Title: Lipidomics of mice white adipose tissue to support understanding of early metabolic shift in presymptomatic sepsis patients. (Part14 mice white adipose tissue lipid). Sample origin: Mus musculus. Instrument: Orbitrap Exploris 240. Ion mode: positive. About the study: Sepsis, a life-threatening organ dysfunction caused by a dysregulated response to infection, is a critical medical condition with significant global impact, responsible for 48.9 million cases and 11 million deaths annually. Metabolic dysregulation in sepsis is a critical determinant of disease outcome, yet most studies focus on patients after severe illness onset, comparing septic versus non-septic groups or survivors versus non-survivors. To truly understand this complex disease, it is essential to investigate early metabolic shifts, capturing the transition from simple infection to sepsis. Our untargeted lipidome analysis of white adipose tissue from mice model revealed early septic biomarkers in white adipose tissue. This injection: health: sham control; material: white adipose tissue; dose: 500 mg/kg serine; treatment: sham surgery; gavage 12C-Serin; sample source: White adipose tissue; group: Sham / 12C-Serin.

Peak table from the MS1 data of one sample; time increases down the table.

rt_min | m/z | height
13.52 | 1148.251 | 2.6e5
13.52 | 879.158 | 2.3e5
13.52 | 668.582 | 2.2e5
13.52 | 647.464 | 2.2e5
13.52 | 989.069 | 2.2e5
13.52 | 1160.059 | 2.2e5
13.52 | 1140.209 | 2.1e5
13.52 | 1157.182 | 2.1e5
13.52 | 1136.842 | 1.9e5
13.52 | 1171.267 | 1.8e5
13.52 | 836.620 | 1.7e5
13.52 | 833.767 | 1.6e5
13.52 | 825.187 | 1.5e5
13.52 | 893.299 | 1.5e5
13.52 | 983.716 | 1.4e5
13.53 | 967.212 | 1.1e6
13.53 | 1162.284 | 5.7e5
13.53 | 631.491 | 5.3e5
13.53 | 1119.223 | 4.0e5
13.53 | 1118.223 | 3.5e5
13.53 | 1160.259 | 2.9e5
13.53 | 1025.262 | 2.9e5
13.53 | 468.389 | 2.7e5
13.53 | 808.603 | 2.7e5
13.53 | 1166.282 | 2.4e5
13.53 | 753.564 | 2.4e5
13.53 | 1148.048 | 2.4e5
13.53 | 1125.234 | 2.4e5
13.53 | 1010.251 | 2.2e5
13.53 | 833.620 | 2.2e5
13.53 | 841.625 | 2.1e5
13.53 | 802.250 | 2.1e5
13.53 | 950.040 | 2.0e5
13.53 | 988.902 | 1.6e5
13.53 | 1222.249 | 1.4e5
13.54 | 969.732 | 2.1e5
13.54 | 668.618 | 2.0e5
13.54 | 701.527 | 1.6e5
13.54 | 640.588 | 1.6e5
13.54 | 1341.335 | 1.3e5
13.55 | 862.287 | 7.0e5
13.55 | 1000.291 | 5.1e5
13.55 | 1448.160 | 2.2e5
13.55 | 1284.275 | 1.9e5
13.55 | 447.346 | 1.6e5
13.56 | 952.301 | 1.6e6
13.56 | 980.333 | 1.0e6
13.56 | 817.193 | 8.9e5
13.56 | 947.198 | 6.2e5
13.56 | 946.200 | 5.8e5
13.56 | 998.292 | 5.4e5
13.56 | 945.199 | 5.1e5
13.56 | 930.224 | 4.2e5
13.56 | 569.433 | 4.1e5
13.56 | 929.222 | 3.5e5
13.56 | 572.437 | 1.7e5
13.56 | 590.550 | 1.4e5
13.57 | 624.556 | 1.3e6
13.57 | 629.512 | 1.1e6
13.57 | 645.486 | 4.5e5
13.57 | 681.586 | 3.0e5
13.57 | 283.175 | 2.1e5
13.57 | 616.463 | 2.0e5
13.57 | 818.278 | 1.9e5
13.57 | 704.212 | 1.4e5
13.58 | 1059.256 | 7.1e5
13.58 | 695.602 | 4.0e5
13.58 | 716.583 | 3.5e5
13.58 | 432.280 | 3.0e5
13.58 | 388.254 | 2.8e5
13.58 | 445.120 | 2.7e5
13.58 | 576.535 | 2.2e5
13.58 | 716.437 | 1.9e5
13.59 | 1008.355 | 1.5e6
13.59 | 990.185 | 1.0e6
13.59 | 992.188 | 1.0e6
13.59 | 548.504 | 9.6e5
13.59 | 1007.342 | 8.2e5
13.59 | 1058.256 | 6.4e5
13.59 | 730.575 | 6.3e5
13.59 | 990.245 | 5.0e5
13.61 | 1006.167 | 1.3e6
13.61 | 1016.262 | 6.4e5
13.61 | 655.527 | 5.7e5
13.62 | 893.298 | 1.3e6
13.62 | 892.298 | 1.2e6
13.62 | 650.572 | 8.4e5
13.63 | 355.070 | 1.6e6
13.63 | 686.441 | 8.2e5
13.63 | 287.086 | 7.8e5
13.63 | 227.450 | 6.4e5
13.64 | 835.667 | 1.7e6
13.64 | 1173.338 | 1.5e6
13.64 | 285.010 | 1.0e6
13.64 | 268.979 | 9.7e5
13.64 | 286.586 | 9.3e5
13.64 | 1371.362 | 7.8e5
13.64 | 286.836 | 7.1e5
13.64 | 429.089 | 5.5e5
13.64 | 344.227 | 4.3e5
13.65 | 1196.220 | 1.7e6
13.65 | 1251.284 | 1.6e6
13.65 | 1111.290 | 1.1e6
13.65 | 223.064 | 3.7e5
13.66 | 1250.283 | 1.1e6
13.67 | 981.333 | 9.6e5
13.67 | 980.333 | 9.2e5
13.67 | 952.301 | 8.1e5
13.67 | 818.194 | 6.5e5
13.67 | 983.331 | 5.7e5
13.67 | 848.517 | 2.6e5
13.67 | 549.507 | 2.6e5
13.67 | 528.411 | 2.3e5
13.68 | 815.285 | 1.6e6
13.68 | 693.564 | 9.5e5
13.68 | 809.652 | 7.2e5
13.68 | 1162.280 | 7.1e5
13.68 | 929.270 | 6.6e5
13.68 | 1165.282 | 4.5e5
13.68 | 1176.289 | 4.4e5
13.68 | 1297.343 | 3.7e5
13.68 | 998.288 | 3.4e5
13.68 | 1121.222 | 2.2e5
13.69 | 569.514 | 6.1e5
13.69 | 1252.029 | 5.2e5
13.69 | 688.609 | 4.9e5
13.69 | 682.486 | 4.0e5
13.69 | 1118.225 | 3.4e5
13.69 | 1253.943 | 2.8e5
13.69 | 371.240 | 2.7e5
13.69 | 636.556 | 2.2e5
13.69 | 743.579 | 1.7e5
13.70 | 684.239 | 1.6e6
13.70 | 1132.274 | 1.1e6
13.70 | 628.588 | 8.1e5
13.70 | 659.483 | 6.6e5
13.70 | 653.466 | 5.3e5
13.70 | 698.592 | 3.3e5
13.70 | 721.454 | 3.0e5
13.70 | 738.623 | 2.5e5
13.70 | 649.455 | 2.3e5
13.70 | 819.280 | 1.7e5
13.70 | 611.628 | 1.4e5
13.71 | 707.602 | 1.6e6
13.71 | 1416.226 | 3.2e5
13.71 | 710.395 | 1.8e5
13.71 | 703.547 | 1.7e5
13.71 | 447.346 | 1.5e5
13.72 | 1443.257 | 1.5e6
13.72 | 1386.193 | 1.2e6
13.72 | 1442.256 | 9.6e5
13.72 | 740.550 | 1.9e5
13.72 | 350.254 | 1.5e5
13.74 | 1280.960 | 2.3e5
13.74 | 754.656 | 1.6e5
13.74 | 1114.321 | 1.6e5
13.75 | 747.469 | 4.3e5
13.75 | 675.470 | 3.6e5
13.75 | 1229.012 | 3.6e5
13.75 | 239.149 | 2.1e5
13.75 | 274.274 | 1.9e5
13.75 | 969.736 | 1.7e5
13.75 | 596.223 | 1.4e5
13.76 | 641.587 | 1.2e6
13.76 | 668.618 | 1.1e6
13.76 | 685.498 | 8.8e5
13.76 | 679.483 | 8.5e5
13.76 | 665.461 | 6.1e5
13.76 | 1339.189 | 4.6e5
13.76 | 978.355 | 4.6e5
13.76 | 1262.050 | 4.4e5
13.76 | 1324.172 | 4.1e5
13.76 | 936.750 | 3.3e5
13.76 | 1287.270 | 3.1e5
13.76 | 702.491 | 2.8e5
13.76 | 1175.284 | 2.7e5
13.76 | 963.318 | 2.7e5
13.76 | 1279.049 | 2.1e5
13.76 | 473.377 | 2.0e5
13.76 | 699.596 | 2.0e5
13.76 | 227.450 | 1.9e5
13.76 | 1343.334 | 1.9e5
13.76 | 1206.298 | 1.8e5
13.76 | 737.503 | 1.8e5
13.77 | 1304.059 | 1.1e6
13.77 | 950.322 | 9.0e5
13.77 | 964.335 | 5.4e5
13.77 | 690.604 | 5.3e5
13.77 | 731.598 | 4.0e5
13.77 | 964.780 | 3.1e5
13.77 | 1279.956 | 2.8e5
13.77 | 283.175 | 2.6e5
13.77 | 1338.188 | 2.4e5
13.77 | 815.457 | 2.2e5
13.77 | 1264.345 | 1.8e5
13.77 | 992.812 | 1.7e5
13.78 | 1447.161 | 5.0e5
13.78 | 908.276 | 3.5e5
13.78 | 804.490 | 3.1e5
13.78 | 892.541 | 2.1e5
